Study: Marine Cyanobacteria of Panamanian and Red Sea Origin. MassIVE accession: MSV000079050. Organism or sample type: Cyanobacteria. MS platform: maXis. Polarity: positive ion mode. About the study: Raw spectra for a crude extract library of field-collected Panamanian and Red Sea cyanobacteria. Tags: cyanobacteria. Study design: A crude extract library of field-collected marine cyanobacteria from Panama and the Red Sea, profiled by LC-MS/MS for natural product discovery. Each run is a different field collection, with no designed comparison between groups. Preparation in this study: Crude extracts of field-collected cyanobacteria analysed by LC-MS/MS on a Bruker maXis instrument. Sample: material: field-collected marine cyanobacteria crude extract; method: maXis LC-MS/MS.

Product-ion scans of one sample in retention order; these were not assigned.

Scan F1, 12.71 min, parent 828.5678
119.127:5 219.065:5 221.082:5 282.154:5 317.179:7 328.156:6 334.166:14 341.015:8 356.152:6 374.157:22 392.169:9 402.228:5 447.300:5 656.407:8 657.408:13 658.431:8 716.426:6 717.444:6 719.448:6 768.531:12 769.545:10 770.557:13 771.548:11 772.568:6 824.612:5 826.552:5 826.616:11 828.560:100

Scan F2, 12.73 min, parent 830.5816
249.111:10 277.105:9 288.161:8 295.123:12 302.179:8 306.171:8 316.153:8 328.154:8 334.168:26 335.164:8 346.168:8 374.160:23 375.164:9 470.212:8 541.228:15 542.232:11 557.258:17 656.416:9 658.419:16 716.436:8 718.445:9 768.536:29 769.538:9 770.551:15 771.552:10 820.542:9 828.561:97 830.575:100

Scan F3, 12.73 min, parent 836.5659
128.108:14 231.101:11 249.114:17 250.120:15 277.109:17 295.120:40 296.118:12 470.205:12 503.242:19 540.260:17 541.231:53 542.233:85 543.241:20 544.237:11 556.252:15 557.263:30 558.264:24 559.261:15 565.243:18 662.393:11 722.401:11 772.557:12 774.519:20 820.540:19 832.584:26 833.544:84 834.544:49 836.558:100

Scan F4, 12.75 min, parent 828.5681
231.102:8 256.166:5 277.107:11 288.161:8 295.119:11 296.120:5 302.176:5 303.182:5 306.169:11 310.141:6 328.154:8 332.150:6 334.165:31 335.172:7 346.162:9 374.158:22 375.163:7 477.323:5 656.411:12 658.423:6 716.435:15 768.538:21 769.538:9 770.556:16 773.518:5 825.605:10 826.583:6 828.559:100

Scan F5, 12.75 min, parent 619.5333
107.082:2 316.243:3 445.790:2 460.040:2 577.512:3 606.595:1 616.442:2 616.534:2 617.415:6 617.460:3 617.473:4 617.580:3 617.968:1 619.527:100

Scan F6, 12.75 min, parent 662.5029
118.090:8 122.093:7 128.105:9 146.116:7 156.113:9 206.039:10 308.187:10 309.122:6 322.209:8 336.186:11 337.160:12 409.168:6 420.309:11 421.297:11 438.252:9 511.172:9 525.281:6 550.367:16 616.503:8 627.425:24 628.424:5 643.521:5 659.457:12 659.600:9 659.646:10 660.468:14 660.643:6 662.496:100

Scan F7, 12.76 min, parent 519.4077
121.089:7 150.131:8 157.089:7 237.144:14 501.441:6 516.362:6 516.427:7 517.372:20 517.441:9 519.403:100

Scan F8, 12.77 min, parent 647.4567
149.060:2 165.055:2 190.125:2 193.049:3 211.058:5 229.069:5 245.112:1 286.148:2 304.152:2 318.179:1 319.184:1 363.177:1 405.188:1 423.197:6 424.202:1 461.253:2 463.347:1 475.304:5 479.263:1 518.340:1 535.324:28 536.326:6 537.326:2 587.428:2 591.384:2 637.060:1 645.484:3 647.449:100

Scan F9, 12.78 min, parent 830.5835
249.111:6 260.161:4 277.107:11 282.146:4 288.159:8 295.119:7 306.170:5 316.156:5 328.154:6 334.164:15 352.173:4 374.159:12 541.227:7 542.227:7 656.411:5 657.421:4 658.424:8 659.436:5 717.441:4 718.445:5 768.536:9 769.538:8 770.547:14 771.557:8 772.545:5 773.520:4 828.556:69 830.573:100

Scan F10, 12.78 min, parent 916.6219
257.114:7 268.175:8 296.166:11 303.125:9 321.131:12 326.180:9 342.168:9 354.171:8 358.162:10 378.190:12 379.198:8 565.187:7 582.194:9 583.208:18 593.188:8 625.218:47 626.221:9 642.221:9 643.228:28 644.231:8 744.464:11 796.557:10 854.564:9 855.598:8 856.595:11 913.629:18 914.593:55 916.611:100

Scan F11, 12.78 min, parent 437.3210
107.088:7 119.082:6 133.102:6 147.115:8 148.121:7 149.138:6 151.088:15 175.151:6 177.164:100 178.166:5 179.165:6 189.163:60 190.168:15 259.242:40 260.243:16 336.336:8 435.170:10 435.206:11 435.239:8 435.336:9 437.316:75

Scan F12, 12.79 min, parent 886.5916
146.122:6 391.279:4 548.264:41 549.274:55 550.275:22 551.278:4 607.263:7 608.285:51 609.289:15 610.303:7 611.270:8 612.285:5 663.395:4 733.500:4 775.551:6 827.564:37 828.575:14 829.566:9 883.554:6 883.701:8 884.585:8 886.580:100

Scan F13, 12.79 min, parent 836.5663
111.120:10 231.100:12 249.113:11 250.126:15 259.099:11 277.108:24 278.113:12 292.126:10 295.119:56 296.121:16 306.173:14 337.125:10 470.215:16 503.249:11 540.258:10 541.233:37 542.230:49 543.233:27 556.249:16 557.255:39 558.254:17 661.869:10 820.522:30 832.584:21 833.536:100 833.711:11 834.539:91 836.556:80

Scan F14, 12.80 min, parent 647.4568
97.107:1 149.062:1 193.051:1 195.068:1 213.077:1 229.067:1 275.048:1 336.214:1 349.122:2 405.188:2 406.192:1 423.199:6 424.205:2 425.218:1 461.253:2 479.260:2 535.324:25 535.401:1 536.330:7 537.335:3 538.344:1 562.400:1 591.384:1 644.536:1 645.460:1 645.475:1 645.611:1 647.451:100

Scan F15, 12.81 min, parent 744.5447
118.119:9 122.099:11 146.119:12 150.126:5 159.074:6 205.081:6 206.090:6 251.093:20 288.133:6 308.143:7 406.332:12 495.283:5 518.273:6 520.283:11 536.391:5 574.334:6 575.359:11 630.400:11 631.394:8 632.413:12 633.413:6 636.412:6 643.160:5 684.532:6 687.475:7 741.449:6 742.524:38 744.537:100

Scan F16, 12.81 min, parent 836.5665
188.116:18 213.095:16 215.109:15 249.112:13 259.097:18 277.109:61 278.107:22 295.119:77 296.123:21 468.303:13 470.226:13 503.245:20 540.255:18 541.230:23 542.232:79 543.236:35 556.249:14 557.252:48 558.260:13 640.441:14 773.522:13 774.529:13 820.533:21 821.539:17 832.587:26 833.539:100 834.552:82 836.557:74

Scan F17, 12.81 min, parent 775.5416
146.117:17 147.117:6 336.724:9 406.317:6 551.271:10 552.304:5 663.403:13 664.412:10 771.478:10 771.615:7 771.742:6 772.604:10 773.401:9 773.580:7 775.530:100

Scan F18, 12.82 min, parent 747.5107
122.096:6 146.117:7 205.087:15 223.095:5 224.099:4 233.082:15 234.143:4 251.093:49 252.093:9 269.103:14 406.333:4 463.231:7 520.286:5 521.299:4 575.358:15 576.361:5 632.419:8 635.380:8 636.381:4 687.484:14 688.494:8 689.515:4 709.386:12 710.389:7 743.527:6 744.540:26 745.545:12 747.505:100

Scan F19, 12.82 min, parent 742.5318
118.123:8 122.094:8 146.117:8 161.097:10 187.081:9 205.088:23 223.097:8 233.083:13 234.148:7 251.093:41 269.102:24 317.171:12 463.234:11 553.366:9 570.380:7 572.390:7 575.353:23 630.402:22 631.393:17 632.416:12 633.415:8 635.380:17 684.526:8 687.477:23 688.480:10 739.655:7 739.720:7 742.526:100

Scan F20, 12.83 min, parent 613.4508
130.162:8 146.121:9 283.274:9 481.365:5 565.405:13 571.490:6 597.320:6 610.466:10 610.556:6 610.632:6 611.285:11 611.434:23 611.524:18 611.631:9 613.449:100

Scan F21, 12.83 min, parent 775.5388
128.109:8 146.118:20 150.129:9 174.130:6 197.129:6 210.081:9 406.336:5 421.202:8 495.303:5 521.313:7 533.266:5 663.405:20 664.411:5 665.424:7 771.589:7 771.747:6 772.617:7 773.064:6 773.405:6 773.457:6 773.533:7 773.620:16 775.534:100

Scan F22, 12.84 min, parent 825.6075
146.116:19 235.163:18 260.164:15 270.152:34 288.157:48 289.150:15 306.171:43 307.177:15 314.140:28 316.159:29 332.152:19 334.167:86 350.165:21 352.174:34 374.161:18 400.257:15 598.404:30 636.447:15 656.420:20 658.429:24 710.540:16 716.435:15 718.452:36 768.545:50 770.557:100 771.557:47 823.555:32 825.603:26

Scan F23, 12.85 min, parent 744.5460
146.116:6 177.094:7 187.075:6 205.087:25 223.099:12 233.080:24 251.092:100 252.096:16 269.104:20 291.087:5 305.173:5 308.149:5 463.229:12 515.338:4 518.274:7 523.254:5 575.362:26 576.360:12 630.401:13 632.411:8 635.380:17 636.378:6 666.528:5 684.521:7 687.482:23 688.488:10 742.524:53 744.540:58

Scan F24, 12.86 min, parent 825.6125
146.117:32 260.161:22 270.152:19 288.158:52 300.161:24 316.159:35 332.150:30 334.161:77 335.167:41 350.159:17 352.173:27 374.165:29 375.166:18 487.354:20 598.420:20 656.423:24 658.421:29 661.462:18 708.515:18 716.439:19 748.568:22 768.542:41 769.549:22 770.556:100 771.564:27 821.519:23 822.610:18 823.538:34

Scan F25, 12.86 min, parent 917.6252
214.093:13 314.183:25 358.111:13 403.166:13 420.198:13 583.211:23 584.198:16 585.209:17 593.198:13 607.244:20 611.209:15 622.263:14 625.220:67 626.231:18 627.230:22 639.275:16 642.232:23 643.231:100 643.328:15 644.234:56 645.233:26 747.519:14 796.564:13 856.592:14 857.603:14 913.639:19 914.606:43 915.612:44

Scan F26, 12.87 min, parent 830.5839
249.109:4 259.097:6 270.151:4 272.162:5 277.107:14 288.157:12 295.122:9 306.171:6 314.132:4 316.155:3 334.167:18 335.175:3 352.176:4 374.161:3 541.227:4 542.229:4 556.240:3 658.431:11 661.394:3 718.450:5 719.452:4 768.532:4 770.554:17 771.559:9 772.549:5 827.588:4 828.561:13 830.577:100

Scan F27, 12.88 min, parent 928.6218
122.092:6 308.161:9 321.189:6 326.176:12 327.181:7 344.185:13 354.174:12 372.181:20 373.190:15 390.192:9 408.198:6 515.247:11 521.252:14 521.308:6 559.238:9 571.232:6 572.233:9 587.229:8 756.465:6 799.549:9 800.550:12 868.595:17 869.611:10 925.542:28 925.644:7 926.548:17 926.647:11 928.614:100

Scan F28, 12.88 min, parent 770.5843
146.118:48 161.141:13 189.166:10 219.062:15 233.079:12 236.157:11 262.104:13 269.110:9 307.078:17 311.293:9 381.154:9 381.236:14 429.779:12 474.362:10 493.385:13 495.291:12 514.265:8 551.289:25 663.408:19 766.500:15 766.713:14 767.504:13 767.619:34 767.687:11 768.496:10 768.628:17 768.734:20 770.575:100

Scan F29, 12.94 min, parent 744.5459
187.075:5 205.086:9 223.099:5 233.082:17 234.147:3 244.135:4 251.092:51 252.094:5 262.146:7 269.104:27 290.137:4 308.150:21 460.263:4 463.233:4 515.337:5 572.391:15 573.397:7 575.355:10 576.357:4 630.404:4 632.414:12 635.376:5 684.520:19 685.524:9 687.481:17 688.483:7 742.524:17 744.539:100

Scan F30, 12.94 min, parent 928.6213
280.167:4 298.187:5 321.186:6 326.174:12 327.163:4 344.185:10 349.173:5 354.175:5 372.184:14 373.181:4 390.189:17 391.197:5 433.237:4 450.198:4 652.327:5 756.467:5 808.564:7 809.588:5 816.469:5 848.640:7 868.588:15 869.609:13 870.622:8 924.529:7 925.542:12 926.536:9 926.663:5 928.611:100

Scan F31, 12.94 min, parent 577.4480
127.085:8 133.101:12 217.157:5 251.166:6 253.142:6 295.190:30 296.197:7 325.217:7 535.401:9 558.420:7 574.485:12 574.528:15 574.577:10 575.370:9 575.438:14 575.483:11 575.526:17 577.443:100

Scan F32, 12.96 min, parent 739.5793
146.118:39 149.051:32 207.137:39 216.102:41 216.141:27 234.148:29 248.125:29 251.092:35 262.142:47 269.099:28 280.149:42 290.134:35 308.148:82 487.298:31 520.281:28 550.402:33 572.394:35 575.424:100 577.432:43 630.398:57 631.391:31 632.412:92 682.499:30 684.519:68 685.518:25 736.529:31 737.576:40 737.672:30

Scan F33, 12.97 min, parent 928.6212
253.169:6 344.189:7 354.174:8 372.184:25 373.181:6 390.190:18 391.195:10 451.246:6 477.279:7 499.260:7 515.230:7 521.318:6 565.281:6 629.225:7 645.239:12 646.241:9 653.331:8 676.499:6 736.514:7 756.467:7 847.649:7 848.652:6 868.594:34 869.615:27 870.623:12 925.534:15 926.542:12 928.616:100

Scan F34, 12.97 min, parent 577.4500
142.131:10 176.151:7 237.150:6 253.149:5 259.243:7 295.188:15 325.209:5 508.445:5 535.386:6 537.420:8 560.545:7 574.440:5 575.362:11 575.424:15 575.480:15 575.525:19 577.443:100

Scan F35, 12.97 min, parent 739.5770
146.118:37 163.083:24 216.100:44 248.122:35 251.090:44 262.145:42 280.159:47 289.133:27 290.139:33 306.135:32 308.151:82 348.141:35 550.404:49 553.374:25 570.381:39 572.387:45 575.425:76 576.434:40 630.401:59 632.414:64 682.500:42 684.523:100 719.591:31 735.517:25 737.491:25 737.538:28 737.602:38 737.658:24

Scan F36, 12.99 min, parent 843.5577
254.152:4 272.166:5 282.152:4 300.161:12 318.171:13 328.155:3 346.166:37 347.168:6 364.178:8 491.208:5 492.214:4 503.246:68 504.248:34 505.250:6 521.256:21 522.260:7 564.237:3 565.246:100 566.249:36 567.249:10 567.296:5 610.411:3 670.430:5 722.531:3 730.454:4 782.556:17 783.560:8 843.560:72

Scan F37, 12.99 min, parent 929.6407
326.181:11 336.221:8 372.180:18 390.189:14 408.203:14 421.263:8 432.197:8 433.218:10 516.245:10 521.336:11 565.292:11 593.314:12 647.223:12 652.324:13 653.287:8 653.336:13 757.461:9 809.594:8 868.594:11 869.613:18 870.627:15 925.543:12 925.651:8 926.566:8 926.710:8 927.549:12 927.748:15 929.637:100

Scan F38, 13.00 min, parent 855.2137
217.102:10 223.062:9 266.999:13 282.051:7 285.011:14 286.016:7 299.063:9 300.066:12 302.058:7 341.025:7 343.017:6 355.075:11 356.069:12 357.070:17 358.075:10 359.032:10 360.033:10 371.099:25 372.103:14 373.104:6 429.091:6 445.130:7 447.120:10 851.250:8 851.572:7 853.566:9 853.662:8 855.208:100

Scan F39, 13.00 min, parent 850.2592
223.064:29 225.044:15 267.002:24 281.055:24 285.011:21 299.063:43 355.070:100 356.072:37 357.069:24 359.030:39 360.031:22 371.103:99 372.105:26 373.095:23 374.101:12 429.087:16 445.121:47 446.117:25 447.116:13 503.103:17 519.135:17 567.287:16 815.216:15 816.210:14 846.593:22 847.579:33 848.609:26 850.249:22

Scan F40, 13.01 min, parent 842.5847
254.155:4 282.147:4 300.160:9 301.164:4 318.172:7 328.152:10 346.165:38 347.167:9 364.176:8 491.205:6 503.245:68 504.247:22 521.255:17 522.255:7 565.246:78 566.247:29 567.249:7 567.293:5 568.297:5 610.407:4 670.427:7 722.530:4 730.450:6 761.599:4 782.556:21 783.561:14 784.567:5 842.576:100

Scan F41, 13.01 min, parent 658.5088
133.065:5 161.060:17 179.071:19 189.055:9 197.081:6 207.065:28 225.075:100 226.080:13 243.088:5 332.199:4 355.211:5 377.194:22 378.199:4 432.236:5 434.251:5 437.215:11 467.336:12 489.320:40 490.325:9 544.359:5 546.378:11 547.376:4 549.340:37 550.346:7 601.445:36 602.448:10 656.485:19 658.501:38

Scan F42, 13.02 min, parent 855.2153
217.104:15 223.064:6 225.044:8 267.003:6 285.008:11 287.009:7 297.088:8 299.061:8 300.057:6 355.069:25 356.068:22 357.066:17 359.031:16 360.026:6 361.027:8 362.028:6 371.101:25 372.103:11 373.097:11 374.103:6 445.116:10 446.121:19 447.121:8 521.135:6 851.556:6 852.258:6 853.590:6 855.206:100

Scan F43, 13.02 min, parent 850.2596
223.065:23 281.051:17 285.006:43 286.009:14 298.084:14 299.061:41 300.061:17 341.018:21 355.070:100 356.073:18 357.069:15 359.027:49 360.027:17 371.101:89 372.103:28 373.097:21 429.088:15 430.093:16 445.122:37 446.119:13 567.303:14 568.290:17 577.126:16 846.600:23 847.552:18 847.601:24 848.608:18 850.255:13

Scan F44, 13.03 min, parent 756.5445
106.063:4 118.124:5 122.097:4 184.209:3 229.132:3 243.168:3 246.150:5 256.130:7 274.142:13 292.155:6 302.139:8 317.171:9 320.150:37 321.153:8 472.267:5 473.269:4 532.286:3 584.391:11 585.396:6 644.407:16 645.411:4 696.521:16 697.521:3 698.523:5 753.564:5 754.619:5 754.675:3 756.537:100

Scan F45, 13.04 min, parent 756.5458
118.123:3 122.096:7 146.117:4 150.089:4 165.053:4 230.154:3 256.133:7 274.142:13 292.153:8 302.138:13 317.171:10 320.150:47 321.153:8 338.160:3 472.267:8 473.276:3 532.283:4 584.393:17 585.394:6 644.413:14 645.415:4 696.517:18 697.522:8 752.542:3 753.570:3 754.580:4 754.624:3 756.537:100

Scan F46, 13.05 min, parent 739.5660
111.861:32 146.117:38 161.058:22 189.102:35 225.074:25 251.090:32 255.231:50 278.141:28 306.137:24 342.054:30 391.286:64 392.283:31 475.193:26 486.352:25 570.370:58 575.424:67 576.428:40 631.411:38 682.512:86 684.576:25 698.438:56 700.435:23 736.484:56 736.560:26 736.598:37 736.659:28 737.595:34 739.562:100

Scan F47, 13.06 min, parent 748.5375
205.084:11 223.094:13 246.143:15 251.093:36 256.134:12 284.134:11 302.136:16 320.150:31 321.147:21 402.266:13 406.332:16 424.266:13 424.339:11 442.286:13 450.286:14 451.299:11 463.224:17 555.409:11 562.410:15 576.381:17 666.536:18 688.513:23 689.520:17 690.526:11 709.389:11 710.383:12 745.544:11 748.528:100

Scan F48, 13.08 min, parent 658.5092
151.076:4 161.061:8 179.070:14 197.080:6 207.065:34 225.077:94 226.079:7 227.082:5 243.086:3 265.067:4 377.192:14 434.252:11 435.254:5 437.216:9 445.326:4 467.335:7 489.319:17 490.322:4 546.376:34 547.379:10 548.384:4 549.339:22 550.340:7 601.442:26 602.448:5 655.569:3 656.492:7 658.501:100

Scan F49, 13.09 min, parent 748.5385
130.087:10 146.117:15 173.084:10 201.121:8 211.067:13 228.088:14 233.078:11 251.089:20 256.133:11 274.142:16 292.153:8 302.134:22 320.150:21 338.155:12 406.338:9 450.282:16 465.401:9 562.415:8 575.357:9 636.408:11 666.531:11 687.477:9 687.766:8 688.505:15 709.386:11 710.371:12 745.490:18 748.530:100

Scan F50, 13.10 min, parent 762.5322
122.098:10 146.119:15 184.109:9 184.163:9 201.093:12 219.100:13 233.075:9 247.105:8 265.102:19 266.107:14 274.139:9 275.148:12 283.258:12 317.177:10 320.154:10 322.154:9 325.130:9 495.298:10 586.397:16 649.394:10 698.525:18 701.495:16 745.688:9 758.544:100 758.761:9 759.546:51 760.540:9 762.530:50

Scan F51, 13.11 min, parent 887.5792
146.117:9 150.130:6 460.233:4 465.234:4 503.242:6 515.244:11 516.243:4 531.237:26 532.242:14 548.262:12 549.255:21 550.256:12 558.221:5 559.231:24 560.228:20 562.259:5 590.255:5 591.260:100 592.261:47 593.263:12 608.274:15 609.267:53 610.267:18 611.274:7 869.561:4 871.546:5 885.660:4 887.569:82
